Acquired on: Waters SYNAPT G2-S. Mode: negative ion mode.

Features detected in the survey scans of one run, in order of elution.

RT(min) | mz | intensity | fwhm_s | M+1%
10.38 | 465.065 | 1.2e2 | 23 | -
10.44 | 474.840 | 7.1e2 | 25 | -
10.44 | 280.899 | 5.8e2 | 45 | -
10.44 | 544.826 | 2.9e2 | 60 | -
10.44 | 271.063 | 2.6e2 | 89 | -
10.44 | 596.837 | 2.2e2 | 117 | -
10.44 | 392.877 | 2.0e2 | 73 | -
10.44 | 516.824 | 2.0e2 | 45 | -
10.50 | 570.829 | 3.4e2 | 56 | -
10.50 | 780.728 | 3.3e2 | 53 | -
10.50 | 236.961 | 3.3e2 | 88 | -
10.50 | 296.872 | 3.2e2 | 120 | -
10.50 | 201.860 | 3.0e2 | 88 | -
10.50 | 182.939 | 2.9e2 | 53 | -
10.50 | 841.769 | 2.1e2 | 28 | -
10.50 | 800.716 | 2.0e2 | 76 | -
10.50 | 560.801 | 1.9e2 | 32 | -
10.50 | 173.083 | 1.4e2 | 28 | -
10.58 | 652.785 | 7.7e2 | 44 | 23
10.58 | 782.753 | 2.4e2 | 40 | -
10.58 | 263.960 | 2.3e2 | 68 | -
10.58 | 550.903 | 2.1e2 | 53 | -
10.58 | 151.013 | 2.0e2 | 51 | -
10.58 | 128.035 | 1.7e2 | 28 | -
10.63 | 746.790 | 6.0e2 | 107 | -
10.63 | 432.847 | 4.3e2 | 33 | -
10.63 | 680.800 | 4.1e2 | 157 | -
10.63 | 638.820 | 3.8e2 | 77 | -
10.63 | 234.983 | 3.0e2 | 36 | -
10.63 | 376.903 | 2.8e2 | 136 | -
10.63 | 642.760 | 2.6e2 | 33 | -
10.63 | 784.750 | 2.4e2 | 48 | -
10.63 | 754.727 | 1.9e2 | 48 | -
10.63 | 546.831 | 1.1e2 | 20 | -
10.71 | 124.988 | 2.3e2 | 25 | -
10.71 | 776.796 | 2.0e2 | 40 | -
10.77 | 249.964 | 4.5e2 | 101 | -
10.77 | 154.947 | 3.9e2 | 132 | -
10.77 | 822.713 | 3.4e2 | 25 | -
10.77 | 386.936 | 2.2e2 | 88 | -
